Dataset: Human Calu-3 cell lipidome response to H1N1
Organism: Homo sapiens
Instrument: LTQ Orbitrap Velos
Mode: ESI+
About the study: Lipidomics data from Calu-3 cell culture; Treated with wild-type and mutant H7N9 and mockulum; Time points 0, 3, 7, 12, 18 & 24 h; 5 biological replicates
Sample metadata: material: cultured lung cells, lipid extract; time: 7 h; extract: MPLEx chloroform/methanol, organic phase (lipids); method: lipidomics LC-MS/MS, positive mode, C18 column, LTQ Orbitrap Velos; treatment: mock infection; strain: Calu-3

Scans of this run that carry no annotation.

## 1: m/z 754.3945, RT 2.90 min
peak_mz: 745.1602 737.3501 736.4779 735.6973 726.5139 721.7266 718.5260 713.0555 710.6216 709.7831 708.5991 704.5103 689.7731 680.7443 651.8531 640.5792 637.1279 617.4224 609.7900 592.4581 591.8512 579.7164 533.3767 509.3380 497.3947 459.8574 456.3281 455.4120 453.3196 390.3206 387.3247 381.0380 364.1688 339.1009 273.1793 180.0738
int: 47 67 100 79 15 18 22 17 61 21 11 14 19 21 32 14 23 21 26 10 19 18 14 15 14 13 12 38 10 17 10 20 14 23 24 12

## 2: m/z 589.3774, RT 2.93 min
peak_mz: 584.2815 581.0878 580.1227 572.4181 571.2676 566.9508 560.5262 556.5619 554.3879 553.4812 551.9701 548.2905 546.5381 545.5206 544.4406 529.1984 515.4865 491.4342 489.4130 488.3927 469.7794 460.1488 454.8691 399.1823 382.4016 381.0817 378.3493 307.3131 271.7016 265.2389 263.2429 251.3094 230.1259 177.1678 165.1539 149.1869
int: 7 5 38 59 100 4 10 6 42 17 6 59 6 11 13 4 6 7 7 7 8 45 5 7 6 8 5 6 5 6 5 5 5 4 6 5

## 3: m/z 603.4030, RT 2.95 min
peak_mz: 594.1171 591.1807 586.3497 585.3948 580.9350 568.4119 566.4091 547.5831 545.4610 529.5731 528.0801 519.5387 509.1429 505.6024 453.3867 443.7344 377.2818 363.0531 344.1405 341.3718 335.7558 323.0724 321.2160 319.2898 313.2635 287.3505 283.2094 269.1063 265.2463 263.1986 247.1909 228.0116 179.1136 171.0509 149.0684 135.0785
int: 25 6 21 65 17 9 20 10 16 10 10 8 9 11 6 10 11 6 9 31 10 12 20 51 8 7 7 14 100 43 23 6 9 9 7 8

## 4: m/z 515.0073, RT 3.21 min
peak_mz: 268.9984 186.9953 104.9925
int: 53 100 37

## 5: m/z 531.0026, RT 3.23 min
peak_mz: 486.9740 472.9839 449.0107
int: 100 23 4

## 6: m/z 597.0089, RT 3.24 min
peak_mz: 591.5365 590.8292 579.4595 575.0152 568.1292 561.4312 558.9432 553.0715 539.2123 531.3060 515.0396 514.1464 433.0198
int: 5 3 3 21 7 4 4 61 15 19 100 8 66

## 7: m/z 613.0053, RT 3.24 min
peak_mz: 591.2360 568.9968 567.7610 555.0977 554.2681 531.2891 358.1189 357.1032 356.1620 355.0546 223.0321
int: 9 80 5 22 5 100 9 14 10 8 4

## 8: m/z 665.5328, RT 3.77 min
peak_mz: 657.5470 656.9328 653.9402 650.3309 648.3503 647.2708 640.9648 638.7903 635.6589 634.9876 631.0077 627.8754 621.1474 619.3692 609.5397 608.9194 608.1780 606.7418 605.3840 602.2700 593.0427 590.9678 589.1135 582.3190 580.9988 579.9641 568.1982 567.4351 566.4882 545.2148 536.5632 526.1885 525.1839 518.6608 494.8304 421.9320
int: 9 37 6 5 26 21 13 7 19 6 5 6 12 5 13 6 11 5 10 6 10 7 5 7 22 24 6 11 100 8 8 8 7 5 6 6

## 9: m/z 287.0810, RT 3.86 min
peak_mz: 270.1307 269.1068 257.0203 255.0273 243.1591 231.2533 226.9447 187.0106 177.0155
int: 7 24 12 43 3 4 13 4 100

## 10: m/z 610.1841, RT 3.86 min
peak_mz: 418.9935 415.0352 400.9837 355.0699 344.9760 299.0616 285.0095 281.0508 239.0950 221.0844 167.0558 149.0448
int: 6 9 9 100 5 22 30 16 16 27 4 16

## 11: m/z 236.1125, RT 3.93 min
peak_mz: 212.8972 189.8810 159.0651 138.1277
int: 4 4 45 100

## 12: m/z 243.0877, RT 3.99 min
peak_mz: 226.0633 225.1596 215.1769 212.9952 211.2166 207.1332 200.8808 199.1055 198.1259 197.1987 185.9395 183.0938 180.2141 173.0883 169.1189 165.0279 161.1908 155.0775 154.0609 149.1000 146.8414 134.9207 133.0142 126.1008 114.0648 85.9866
int: 66 100 6 6 23 20 4 29 11 6 3 13 4 11 18 9 13 13 4 6 15 4 4 9 5 5
